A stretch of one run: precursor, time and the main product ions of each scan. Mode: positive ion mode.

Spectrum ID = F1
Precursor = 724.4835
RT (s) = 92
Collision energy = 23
80.9480   109
89.0512   86
137.8350   75
167.8424   73
196.8654   131
198.8629   117
254.8235   617
256.8208   999
258.8172   350
314.7801   171
370.7408   129
372.7377   708
374.7350   566
376.7333   140
412.9724   75
430.6974   244
432.6935   571
434.6912   170
488.6568   198
490.6532   377
550.6076   137
597.2738   72
//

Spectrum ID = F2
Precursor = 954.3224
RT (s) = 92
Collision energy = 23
138.9062   115
196.8646   162
256.8214   122
370.7435   117
372.7384   131
428.6982   273
430.6972   346
432.6933   226
486.6593   173
488.6555   483
490.6523   226
544.6161   370
546.6144   977
548.6119   599
564.1543   114
604.5744   588
606.5684   416
662.5309   999
664.5269   836
722.4880   290
778.4465   168
780.4464   333
//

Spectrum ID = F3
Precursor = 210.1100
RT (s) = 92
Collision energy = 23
57.0336   7
89.9035   8
95.8719   9
118.1507   8
210.1100   999
//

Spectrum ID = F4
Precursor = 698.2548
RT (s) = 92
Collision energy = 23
187.8538   324
221.0842   748
239.0947   999
250.8052   370
265.7386   363
279.2716   357
294.8033   389
295.1035   994
359.8865   365
369.1212   870
398.3871   423
455.2470   483
//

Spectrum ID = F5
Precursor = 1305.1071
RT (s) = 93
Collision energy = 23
147.9429   42
172.2093   52
196.8099   45
245.1216   43
414.8730   47
778.4477   316
780.4446   543
782.4411   999
782.5237   69
784.4388   592
786.4360   326
788.4310   88
851.9469   43
954.3187   84
956.3159   183
958.3174   164
960.3157   152
1030.2563   44
1041.6733   40
//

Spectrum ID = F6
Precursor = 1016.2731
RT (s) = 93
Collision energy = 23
430.6968   247
432.6938   371
434.0867   143
488.6564   285
490.6525   340
546.6146   386
548.6108   877
550.6099   438
552.6038   208
604.5729   213
606.5714   502
608.5671   567
610.5630   208
662.5286   305
664.5280   831
666.5250   999
668.5220   546
722.4912   309
724.4852   371
780.4432   262
782.4456   813
784.4427   494
//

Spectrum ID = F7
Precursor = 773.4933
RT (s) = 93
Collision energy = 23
93.8853   796
151.0585   757
164.8153   794
277.7507   999
359.3985   658
488.6583   970
512.4636   760
538.5553   769
//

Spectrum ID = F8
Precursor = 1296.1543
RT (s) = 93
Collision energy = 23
190.8473   84
236.0203   82
236.0380   96
256.1284   85
282.2604   88
379.3073   92
621.7601   85
778.4503   382
780.4463   999
782.4420   904
784.4395   354
786.4367   134
825.7336   99
956.3210   336
958.3149   231
960.3104   119
1014.2844   148
1022.2739   92
//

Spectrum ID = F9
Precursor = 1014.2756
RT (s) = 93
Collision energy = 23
222.7884   116
240.7466   100
428.6988   137
430.6964   370
432.6942   216
440.4125   110
488.6560   199
544.6139   240
546.6143   447
548.6095   680
550.6089   197
604.5727   298
606.5706   365
608.5616   193
662.5309   391
664.5300   999
666.5255   407
722.4870   197
780.4453   645
782.4435   607
//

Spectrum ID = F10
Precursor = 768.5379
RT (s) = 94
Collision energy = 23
86.8877   872
202.0171   929
230.1829   816
371.9313   940
385.8336   999
//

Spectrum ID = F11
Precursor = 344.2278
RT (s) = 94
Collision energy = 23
58.9564   781
99.1052   976
103.9443   999
168.0004   959
209.9318   797
210.1464   935
234.2617   784
247.0034   826
//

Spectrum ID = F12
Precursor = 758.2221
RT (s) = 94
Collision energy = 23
99.1304   36
149.0451   119
167.0550   87
221.0848   169
225.0428   91
239.0943   208
281.0504   307
295.1042   67
299.0617   999
341.0194   110
355.0702   410
359.0282   313
382.0855   40
415.0365   441
429.0884   518
431.1991   44
457.6717   39
475.0044   46
503.1071   585
676.2250   47
758.2198   79
//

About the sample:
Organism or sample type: Homo sapiens
MS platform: Thermo Orbitrap Exploris 240
Preparation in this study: Cells washed with PBS, scraped in cold 50% methanol, lipids extracted twice with chloroform, dried, resuspended in methanol:chloroform:isopropanol 1:1:1; reverse-phase C18 UHPLC, Orbitrap Exploris 240, positive mode, full scan with dd-MS2.
Sample: treatment: HCMV infection (TB40/E-GFP); time: 48 hours post infection; strain: HFF-hTERT fibroblasts; material: cultured fibroblast cells; chromatography: Reversed phase; Phenomenex Kinetex C18 (100 x 2.1mm,2.6um)
Dataset: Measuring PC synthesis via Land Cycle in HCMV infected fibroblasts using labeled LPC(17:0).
